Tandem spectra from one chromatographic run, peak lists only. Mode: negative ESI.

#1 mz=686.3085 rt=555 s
126.9051;100  281.2495;28  477.2787;12

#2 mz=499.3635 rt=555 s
125.0990;29  126.0971;10  169.0841;23  170.0852;10  187.0982;72  243.1220;49  255.2308;100  256.2354;28  261.1336;33  365.1642;11

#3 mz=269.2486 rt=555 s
269.2489;100

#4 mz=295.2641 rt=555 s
295.2654;100

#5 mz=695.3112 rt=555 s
126.9053;100  447.1344;27  695.3087;84

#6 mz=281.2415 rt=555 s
281.2485;100

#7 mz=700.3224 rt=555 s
126.9052;100  234.7974;15  264.9922;11  312.2908;77  313.2870;22  313.2999;13  314.2936;10  476.2761;24  496.2823;15  641.5728;38  642.5557;20  642.5778;14

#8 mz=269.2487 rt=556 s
251.2393;8  269.2484;100

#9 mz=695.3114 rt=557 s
126.9046;100  695.3163;61

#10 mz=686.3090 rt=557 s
126.9053;94  312.2875;100  329.2905;49  516.2869;45  641.5729;79

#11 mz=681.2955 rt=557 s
126.9050;100  681.2982;5

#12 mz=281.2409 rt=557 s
263.2361;100

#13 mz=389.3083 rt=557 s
329.2879;100

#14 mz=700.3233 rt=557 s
126.9057;45  305.0051;17  312.2904;100  313.2968;9  496.2787;22  497.2909;9  516.2902;11  641.5706;46

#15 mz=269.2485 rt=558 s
269.2490;100

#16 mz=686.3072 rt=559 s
126.9050;100  281.2516;64  312.2821;52  312.2917;41  407.2879;36  641.5634;40  642.5801;78

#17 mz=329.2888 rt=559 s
269.2485;14  270.2525;4  282.2501;34  283.2568;5  311.2775;10  312.2778;3  313.2580;11  329.2874;100

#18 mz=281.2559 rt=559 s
281.2487;100  281.7053;1

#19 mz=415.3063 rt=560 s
132.9967;100

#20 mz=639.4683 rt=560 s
126.9045;60  161.0982;26  281.2492;100  282.2528;61

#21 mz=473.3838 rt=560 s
219.0821;18  473.3855;100

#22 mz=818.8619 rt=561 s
126.9052;100  196.8430;4  288.7783;5

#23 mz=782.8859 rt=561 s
126.9051;100  251.1978;14  253.2150;17  288.7815;6  311.1752;6  489.3010;11  723.5056;5

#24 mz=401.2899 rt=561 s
256.2368;82  307.2629;100

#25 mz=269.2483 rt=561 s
269.2485;100

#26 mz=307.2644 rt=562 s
307.2643;100

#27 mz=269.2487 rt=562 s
269.2495;100

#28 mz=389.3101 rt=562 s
220.0935;100  269.2474;97

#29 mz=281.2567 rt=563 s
263.2413;100

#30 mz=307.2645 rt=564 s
247.1281;6  307.2624;100

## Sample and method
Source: Asparagopsis taxiformis
Mass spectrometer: Bruker timsTOF
Sampling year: 2021
Time: Winter
Material: gametophyte thalli
Run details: site: Bat galim; chromatography: Reversed phase; Phenomenex Kinetex C18 (50 x 2.1mm,1.7um)
Data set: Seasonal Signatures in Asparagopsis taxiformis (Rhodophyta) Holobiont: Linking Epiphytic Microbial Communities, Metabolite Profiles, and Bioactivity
